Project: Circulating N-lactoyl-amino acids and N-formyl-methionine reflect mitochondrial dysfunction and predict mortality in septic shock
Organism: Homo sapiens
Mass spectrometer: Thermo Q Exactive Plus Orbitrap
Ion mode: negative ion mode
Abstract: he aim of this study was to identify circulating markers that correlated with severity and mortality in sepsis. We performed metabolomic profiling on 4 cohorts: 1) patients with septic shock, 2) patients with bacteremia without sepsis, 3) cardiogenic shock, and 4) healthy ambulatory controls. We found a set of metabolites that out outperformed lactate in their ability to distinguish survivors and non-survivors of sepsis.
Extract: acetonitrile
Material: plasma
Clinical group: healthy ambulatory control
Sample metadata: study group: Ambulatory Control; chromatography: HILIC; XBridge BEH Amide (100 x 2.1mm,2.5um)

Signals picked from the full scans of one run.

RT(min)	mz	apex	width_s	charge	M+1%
6.40	166.062	3.5e4	16	-	-
6.40	137.996	3.0e4	15	-	-
6.40	153.031	2.6e4	7	-	-
6.42	100.986	6.1e5	17	-	-
6.42	255.048	1.7e5	9	-	-
6.42	155.046	1.4e5	12	-	-
6.42	103.004	6.7e4	20	-	-
6.42	540.913	5.4e4	5	-	-
6.42	162.960	5.3e4	11	-	-
6.42	126.905	5.2e4	18	-	-
6.42	134.047	4.3e4	17	-	-
6.42	638.947	3.2e4	6	-	-
6.42	185.057	3.1e4	7	-	-
6.42	228.932	3.0e4	7	-	-
6.42	312.823	2.9e4	16	-	-
6.42	123.020	2.6e4	16	-	-
6.42	132.946	2.5e4	7	-	-
6.42	376.907	2.5e4	6	-	-
6.44	215.068	5.6e5	9	1	9
6.44	204.971	3.9e5	17	-	-
6.44	255.060	2.6e5	7	1	8
6.44	508.219	2.4e5	9	-	-
6.44	434.949	1.3e5	7	-	-
6.44	352.946	1.2e5	11	-	-
6.44	277.042	8.3e4	7	-	-
6.44	499.219	7.8e4	11	-	-
6.44	391.123	7.8e4	10	-	-
6.44	178.072	7.2e4	10	-	-
6.44	474.941	6.5e4	9	-	-
6.44	188.939	5.5e4	11	-	-
6.44	310.935	5.2e4	9	-	-
6.44	359.045	4.7e4	5	-	-
6.44	458.911	4.6e4	6	-	-
6.44	239.040	3.6e4	6	-	-
6.44	507.216	3.5e4	7	-	-
6.44	228.091	2.5e4	7	-	-
6.46	416.145	4.8e5	9	-	-
6.46	182.032	3.3e5	13	-	-
6.46	229.094	2.5e5	13	-	-
6.46	167.021	1.6e5	13	-	-
6.46	285.990	1.3e5	11	-	-
6.46	435.153	1.0e5	10	-	-
6.46	144.976	9.7e4	17	-	-
6.46	262.955	7.3e4	12	-	-
6.46	325.114	6.9e4	5	-	-
6.46	392.939	5.7e4	10	-	-
6.46	220.945	5.3e4	12	-	-
6.46	146.966	4.8e4	7	-	-
6.46	598.956	4.6e4	7	-	-
6.46	344.958	4.5e4	13	-	-
6.46	556.945	4.2e4	7	-	-
6.46	622.916	3.9e4	5	-	-
6.46	302.948	3.2e4	15	-	-
6.46	143.991	3.2e4	11	-	-
6.46	680.958	3.1e4	5	-	-
6.46	135.045	3.1e4	16	-	-
6.46	466.954	2.9e4	6	-	-
6.46	412.168	2.9e4	7	-	-
6.46	135.971	2.6e4	16	-	-
6.48	172.958	6.7e5	9	-	-
6.48	196.994	8.4e4	7	-	-
6.48	415.142	6.8e4	7	-	-
6.48	114.980	5.6e4	16	-	-
6.48	99.010	4.5e4	6	-	-
6.48	139.026	3.6e4	10	-	-
6.48	365.988	3.4e4	5	-	-
6.50	116.929	6.3e5	18	-	-
6.50	344.006	2.4e5	7	-	-
6.50	296.087	9.9e4	6	-	-
6.50	165.005	3.6e4	14	-	-
6.50	112.999	3.1e4	17	-	-
6.52	190.036	5.1e5	7	-	-
6.52	135.027	3.6e5	11	1	10
6.52	137.036	2.5e5	10	-	-
6.52	149.009	2.3e5	7	-	-
6.52	342.998	2.3e5	5	-	-
6.52	115.004	1.8e5	20	-	-
6.52	79.957	1.6e5	4	-	-
6.52	166.014	1.0e5	11	-	-
6.52	364.951	9.0e4	9	-	-
6.52	318.020	7.1e4	10	-	-
6.52	404.944	7.0e4	9	-	-
6.52	388.913	6.6e4	9	-	-
6.52	140.998	4.2e4	12	-	-
6.52	74.033	2.7e4	15	-	-
6.52	92.975	2.6e4	7	-	-
6.52	588.887	2.6e4	6	-	-
6.54	238.892	6.5e5	6	-	-
6.54	97.960	5.7e5	5	-	-
6.54	260.873	5.6e5	6	-	-
6.54	88.988	4.6e5	6	-	-
6.54	336.859	4.6e5	5	-	-
6.54	282.948	4.0e5	9	-	-
6.54	358.841	3.1e5	5	-	-
6.54	218.905	2.5e5	5	-	-
6.54	240.938	2.4e5	9	-	-
6.54	456.809	2.4e5	5	-	-
6.54	402.805	2.2e5	6	-	-
6.54	380.823	2.1e5	6	-	-
6.54	478.790	2.1e5	4	-	-
